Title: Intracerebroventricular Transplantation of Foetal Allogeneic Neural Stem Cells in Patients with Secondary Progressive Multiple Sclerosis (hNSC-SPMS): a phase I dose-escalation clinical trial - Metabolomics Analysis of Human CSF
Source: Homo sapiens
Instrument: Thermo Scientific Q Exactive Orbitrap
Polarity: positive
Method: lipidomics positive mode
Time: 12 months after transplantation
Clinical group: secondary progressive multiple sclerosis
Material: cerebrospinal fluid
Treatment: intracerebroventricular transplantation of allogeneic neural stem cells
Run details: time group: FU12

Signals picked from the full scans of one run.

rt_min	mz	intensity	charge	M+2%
0.18	344.984	1.6e5	-	-
0.20	171.113	2.3e5	-	-
0.20	151.048	2.1e5	-	-
0.20	221.913	1.8e5	-	-
0.20	185.128	1.4e5	-	-
0.20	384.118	1.4e5	-	-
0.22	318.861	2.8e5	-	-
0.22	380.813	2.1e5	-	-
0.22	460.819	2.0e5	-	-
0.22	478.702	1.8e5	-	-
0.22	458.822	1.6e5	-	-
0.22	642.708	1.6e5	-	-
0.22	438.772	1.5e5	-	-
0.24	502.747	2.6e5	-	-
0.24	444.788	2.5e5	-	-
0.24	385.919	2.0e5	-	-
0.24	500.749	1.5e5	-	-
0.24	600.806	1.4e5	-	-
0.26	628.617	2.7e5	-	-
0.26	390.709	2.7e5	-	-
0.26	258.980	2.6e5	-	-
0.26	181.008	2.6e5	-	-
0.26	316.939	2.6e5	-	-
0.26	472.686	2.5e5	-	-
0.26	334.920	1.5e5	-	-
0.28	734.664	2.9e5	-	-
0.28	656.655	2.8e5	-	-
0.28	263.074	2.7e5	-	-
0.28	842.708	2.6e5	-	-
0.28	436.800	2.6e5	-	-
0.28	840.711	2.5e5	-	-
0.28	680.700	2.4e5	-	-
0.28	816.667	2.4e5	-	-
0.28	472.885	2.3e5	-	-
0.28	794.620	2.3e5	-	-
0.28	332.923	2.2e5	-	-
0.28	780.755	2.2e5	-	-
0.28	412.756	2.0e5	-	-
0.28	434.803	2.0e5	-	-
0.28	450.837	1.9e5	-	-
0.28	494.759	1.9e5	-	-
0.28	946.759	1.9e5	-	-
0.28	252.917	1.8e5	-	-
0.28	554.888	1.7e5	-	-
0.28	214.836	1.7e5	-	-
0.28	212.839	1.7e5	-	-
0.28	844.705	1.3e5	-	-
0.30	496.929	2.8e5	-	-
0.30	808.794	2.7e5	-	-
0.30	166.084	2.4e5	-	-
0.30	866.754	2.3e5	-	-
0.30	152.022	2.3e5	-	-
0.30	886.803	2.1e5	-	-
0.30	542.848	2.1e5	-	-
0.30	666.753	2.0e5	-	-
0.30	578.932	1.9e5	-	-
0.30	910.847	1.9e5	-	-
0.30	356.967	1.8e5	-	-
0.30	518.804	1.7e5	-	-
0.30	506.825	1.7e5	-	-
0.30	588.827	1.6e5	-	-
0.30	922.714	1.6e5	-	-
0.30	217.104	1.5e5	-	-
0.30	516.807	1.5e5	-	-
0.30	413.005	1.4e5	-	-
0.32	552.916	2.8e5	-	-
0.32	692.877	2.7e5	-	-
0.32	400.889	2.7e5	-	-
0.32	832.839	2.5e5	-	-
0.32	606.796	2.4e5	-	-
0.32	564.895	2.3e5	-	-
0.32	646.896	2.2e5	-	-
0.32	584.749	2.0e5	-	-
0.32	774.880	2.0e5	-	-
0.32	162.050	2.0e5	-	-
0.32	424.954	1.9e5	-	-
0.32	748.755	1.9e5	-	-
0.32	482.867	1.7e5	-	-
0.32	602.976	1.7e5	-	-
0.32	484.864	1.6e5	-	-
0.32	624.851	1.6e5	-	-
0.34	195.088	2.9e5	-	-
0.34	520.974	2.8e5	-	-
0.34	508.935	2.8e5	-	-
0.34	326.056	2.7e5	-	-
0.34	273.043	2.7e5	-	-
0.34	934.892	2.6e5	-	-
0.34	426.930	2.6e5	-	-
0.34	530.956	2.5e5	-	-
0.34	627.021	2.4e5	-	-
0.34	355.082	2.4e5	-	-
0.34	384.832	2.3e5	-	-
0.34	566.893	2.1e5	-	-
0.34	634.919	2.0e5	-	-
0.34	495.008	1.8e5	-	-
0.34	342.931	1.6e5	-	-
0.34	244.871	1.4e5	-	-
0.34	165.013	1.3e5	-	-
0.36	395.027	2.7e5	-	-
0.36	948.983	2.6e5	-	-
0.36	554.917	2.5e5	-	-
0.36	554.999	2.5e5	-	-
0.36	386.829	2.5e5	-	-
0.36	616.992	2.5e5	-	-
0.36	530.898	2.3e5	-	-
0.36	452.986	2.3e5	-	-
0.36	184.977	2.3e5	-	-
0.36	805.042	2.0e5	-	-
0.36	228.022	2.0e5	-	-
0.36	149.018	1.8e5	-	-
0.36	784.896	1.7e5	-	-
0.36	612.900	1.7e5	-	-
0.36	322.970	1.7e5	-	-
0.36	300.946	1.4e5	-	-
0.36	218.917	1.3e5	-	-
0.38	554.942	2.8e5	-	-
0.38	582.995	2.6e5	-	-
0.38	390.936	2.5e5	-	-
0.38	286.860	2.4e5	-	-
0.38	418.988	2.3e5	-	-
0.38	636.944	2.1e5	-	-
0.38	664.998	2.0e5	-	-
0.38	808.938	2.0e5	-	-
0.38	366.892	1.4e5	-	-
0.38	328.998	1.4e5	-	-
0.38	747.000	1.4e5	-	-
0.40	341.033	1.7e5	-	-
0.40	399.177	1.6e5	-	-
0.40	423.214	1.5e5	-	-
0.40	234.917	1.4e5	-	-
0.42	250.177	1.9e5	-	-
0.42	441.224	1.9e5	-	-
0.42	352.968	1.2e5	-	-
0.42	307.076	1.1e5	-	-
0.42	279.030	7.6e4	-	-
0.42	483.271	7.6e4	-	-
0.42	379.130	6.9e4	-	-
0.42	302.974	6.5e4	-	-
0.44	649.123	1.2e5	1	41
0.44	286.996	1.1e5	-	-
0.44	224.067	1.1e5	-	-
0.44	397.141	1.0e5	-	-
0.44	427.068	7.3e4	-	-
0.44	204.993	6.4e4	-	-
0.44	363.156	4.4e4	-	-
0.47	516.974	8.3e4	-	-
0.47	680.979	5.0e4	-	-
0.47	345.988	4.9e4	-	-
0.47	297.006	4.0e4	-	-
0.47	696.956	3.1e4	-	-
0.49	519.196	2.5e5	-	-
0.49	853.402	2.1e5	-	-
0.49	397.200	1.8e5	-	-
0.49	657.018	1.4e5	1	-
0.49	295.117	1.4e5	-	-
0.49	739.020	1.2e5	1	-
0.49	135.080	1.1e5	-	-
0.49	529.291	7.7e4	-	-
0.49	488.300	7.5e4	-	-
0.49	821.023	6.3e4	-	-
0.49	288.030	5.1e4	-	-
0.49	762.982	4.1e4	-	-
0.49	261.131	4.1e4	-	-
0.49	903.024	4.0e4	-	-
0.49	272.017	3.8e4	-	-
0.49	130.086	3.3e4	-	-
0.51	575.015	2.3e5	1	-
0.51	330.008	1.6e5	-	-
0.51	590.992	1.3e5	-	-
0.51	300.289	1.1e5	-	-
0.51	147.113	7.7e4	-	-
0.51	754.997	5.5e4	-	-
0.51	507.094	5.4e4	-	-
0.51	273.167	4.2e4	-	-
0.51	451.002	3.9e4	-	-
0.51	699.006	3.3e4	-	-
0.53	508.990	2.1e5	1	-
0.53	672.995	7.8e4	-	-
0.53	281.952	5.0e4	-	-
0.53	617.004	4.4e4	-	-
0.55	353.069	1.3e5	-	-
0.55	442.228	2.5e4	-	-
0.57	228.268	5.8e4	-	-
0.59	426.987	1.8e5	-	-
0.59	225.148	5.6e4	-	-
0.59	370.995	5.3e4	-	-
0.59	154.086	4.4e4	-	-
0.59	263.985	2.2e4	-	-
0.61	355.028	1.5e5	1	-
0.61	288.992	1.3e5	-	-
0.61	206.027	1.0e5	-	-
0.61	361.036	8.7e4	-	-
0.61	452.998	8.0e4	-	-
0.61	363.955	6.7e4	-	-
0.61	535.001	6.0e4	-	-
0.61	183.011	4.2e4	-	-
0.61	360.958	4.2e4	-	-
0.61	140.068	3.2e4	-	-
0.61	417.124	2.5e4	-	-
0.61	553.021	2.0e4	-	-
0.64	241.036	6.7e4	-	-
0.64	457.198	4.4e4	-	-
0.64	435.055	3.7e4	-	-
0.64	487.279	3.4e4	-	-
0.66	222.005	8.6e4	-	-
0.66	286.037	5.8e4	-	-
0.66	361.024	5.4e4	-	-
0.66	301.012	5.1e4	-	-
0.66	407.101	4.4e4	-	-
0.66	140.104	1.9e4	-	-
0.66	223.144	1.8e4	-	-
0.68	345.046	1.3e5	-	-
0.68	309.206	1.3e5	-	-
0.68	279.030	1.1e5	-	-
0.68	339.042	8.5e4	-	-
0.68	367.041	5.8e4	-	-
0.68	326.064	5.5e4	-	-
0.68	345.059	5.2e4	-	-
0.68	367.028	4.8e4	-	-
0.68	198.989	4.8e4	-	-
0.68	385.119	4.7e4	-	-
0.68	287.034	4.7e4	-	-
0.68	362.957	4.0e4	-	-
0.68	331.188	3.4e4	-	-
0.68	280.954	2.9e4	-	-
0.68	289.993	2.0e4	-	-
0.70	367.245	3.0e4	-	-
0.70	369.262	2.6e4	-	-
0.70	521.184	2.3e4	-	-
0.72	211.144	3.6e4	-	-
0.72	358.066	2.2e4	-	-
0.74	230.000	1.5e5	-	-
0.74	230.998	9.5e4	-	-
0.74	419.077	8.4e4	-	-
0.74	254.014	7.3e4	-	-
0.74	288.078	6.9e4	-	-
0.74	413.060	4.8e4	-	-
0.74	268.089	4.3e4	-	-
0.74	247.011	4.1e4	-	-
0.74	441.047	3.4e4	-	-
0.74	371.315	3.1e4	-	-
0.74	157.097	2.5e4	-	-
0.74	220.971	2.3e4	-	-
0.76	333.118	2.8e5	-	-
0.76	284.121	2.7e5	1	-
0.76	228.021	2.7e5	-	-
0.76	266.069	2.6e5	-	-
0.76	285.117	2.5e5	-	-
0.76	271.048	2.4e5	-	-
0.76	329.126	2.2e5	-	-
0.76	338.108	2.1e5	1	-
0.76	331.105	2.1e5	-	-
0.76	249.057	2.0e5	-	-
0.76	334.116	1.9e5	-	-
0.76	265.089	1.7e5	-	-
0.76	250.055	1.6e5	-	-
0.76	229.019	1.6e5	-	-
0.76	397.083	1.5e5	1	-
0.76	251.037	1.4e5	-	-
0.76	137.720	1.4e5	-	-
0.76	266.087	1.3e5	-	-
0.76	359.118	1.3e5	-	-
0.76	252.035	1.3e5	-	-
0.76	209.011	1.2e5	-	-
0.76	375.030	1.1e5	-	-
0.76	286.099	1.1e5	-	-
0.76	230.980	1.0e5	-	-
0.76	302.057	9.7e4	-	-
0.76	253.016	8.5e4	-	-
0.76	287.097	8.4e4	-	-
0.76	210.990	7.9e4	-	-
0.76	419.065	6.7e4	-	-
0.76	180.978	6.1e4	-	-
0.76	253.996	6.0e4	-	-
0.76	284.029	5.9e4	-	-
0.76	208.031	5.9e4	-	-
0.76	192.980	5.9e4	-	-
0.76	270.067	5.8e4	-	-
0.76	209.028	5.4e4	-	-
0.76	271.065	5.3e4	-	-
0.76	289.076	5.3e4	-	-
0.76	308.116	5.2e4	-	-
0.76	179.877	4.7e4	-	-
0.76	208.040	2.9e4	-	-
0.76	241.049	2.5e4	-	-
0.76	230.175	2.1e4	-	-
0.78	439.199	2.9e5	-	-
0.78	846.440	2.4e5	1	-
0.78	295.117	2.3e5	1	-
0.78	519.196	2.3e5	1	-
0.78	135.080	1.7e5	-	-
0.78	504.296	9.9e4	-	-
0.78	357.139	5.5e4	-	-
0.78	558.171	4.7e4	-	-
0.78	521.136	3.8e4	-	-
0.78	146.117	3.7e4	-	-
0.78	540.146	3.0e4	-	-
0.78	168.113	2.6e4	-	-
0.78	255.232	2.5e4	-	-
0.78	350.002	2.5e4	-	-
0.78	148.133	2.4e4	-	-
0.78	307.062	2.3e4	-	-
0.78	191.092	2.1e4	-	-
0.81	397.201	2.5e5	1	-
0.81	488.300	1.3e5	-	-
0.81	490.280	9.9e4	-	-
0.81	516.332	9.6e4	-	-
0.81	206.077	7.6e4	-	-
0.81	226.109	5.3e4	-	-
0.81	515.275	5.2e4	-	-
0.81	404.993	4.9e4	-	-
0.81	431.004	4.6e4	-	-
0.81	133.065	3.7e4	-	-
0.81	154.097	3.6e4	-	-
0.81	513.006	3.1e4	-	-
0.81	473.552	2.7e4	-	-
0.81	165.001	2.7e4	-	-
0.81	284.295	2.7e4	-	-
0.81	203.093	2.6e4	-	-
0.81	206.989	2.6e4	-	-
0.81	467.124	2.4e4	-	-
0.81	390.017	2.2e4	-	-
0.83	529.291	1.1e5	-	-
0.83	183.061	9.8e4	-	-
0.83	455.253	7.6e4	-	-
0.83	202.056	4.0e4	-	-
0.83	486.995	3.5e4	-	-
0.83	377.196	2.6e4	-	-
0.83	543.307	2.3e4	-	-
0.83	420.331	1.8e4	-	-
0.85	300.289	1.2e5	1	-
0.85	222.055	6.3e4	-	-
0.85	364.978	2.3e4	-	-
0.85	582.206	2.3e4	-	-
0.85	508.189	2.3e4	-	-
0.85	186.086	2.1e4	-	-
0.85	197.128	2.1e4	-	-
0.87	142.035	1.5e5	1	16
0.87	199.039	4.1e4	-	-
0.87	204.090	3.9e4	-	-
0.87	471.018	3.4e4	-	-
0.87	184.057	2.6e4	-	-
0.87	225.072	2.1e4	-	-
0.87	130.086	1.9e4	-	-
0.89	167.048	1.2e5	-	-
0.89	160.045	3.8e4	-	-
0.89	249.185	3.8e4	-	-
0.89	593.157	1.8e4	-	-
0.91	158.012	1.0e5	-	-
0.91	431.315	5.9e4	-	-
0.91	353.069	5.5e4	-	-
0.91	448.117	3.6e4	-	-
0.93	399.177	3.1e4	-	-
0.93	397.141	2.9e4	-	-
0.93	364.016	1.7e4	-	-
0.96	505.177	3.1e4	-	-
0.96	182.032	2.6e4	-	-
0.96	420.970	2.1e4	-	-
0.96	242.123	1.7e4	-	-
0.98	228.268	7.5e4	-	-
0.98	486.095	7.4e4	-	-
0.98	210.149	1.3e4	-	-
1.00	301.140	4.4e4	-	-
1.00	427.088	3.1e4	-	-
1.00	379.130	2.7e4	-	-
1.00	218.175	2.4e4	-	-
1.00	505.198	2.2e4	-	-
1.00	368.071	1.7e4	-	-
1.00	457.198	1.5e4	-	-
1.00	200.113	1.4e4	-	-
1.02	389.015	6.0e4	-	-
1.02	349.000	5.6e4	-	-
1.02	179.076	4.0e4	-	-
1.02	505.086	2.5e4	-	-
1.02	347.121	1.7e4	-	-
1.02	562.129	1.6e4	-	-
1.02	154.123	1.5e4	-	-
1.04	413.073	2.5e5	1	16
1.04	244.103	8.6e4	-	-
1.04	429.047	8.4e4	-	-
1.04	221.087	3.9e4	-	-
1.04	209.081	2.2e4	-	-
1.04	173.078	2.1e4	-	-
1.06	260.080	3.3e4	-	-
1.06	243.119	3.2e4	-	-
1.06	185.128	2.4e4	-	-
1.06	155.118	2.3e4	-	-
1.06	375.060	2.3e4	-	-
1.06	228.232	2.2e4	-	-
1.06	381.167	2.0e4	-	-
1.06	139.018	1.9e4	-	-
1.06	328.090	1.9e4	-	-
1.06	186.112	1.7e4	-	-
1.06	225.196	1.7e4	-	-
1.06	200.128	1.5e4	-	-
1.09	487.092	1.8e5	1	23
1.09	241.086	1.8e5	1	-
1.09	297.203	1.0e5	-	-
1.09	503.065	9.0e4	-	-
1.09	385.119	7.2e4	-	-
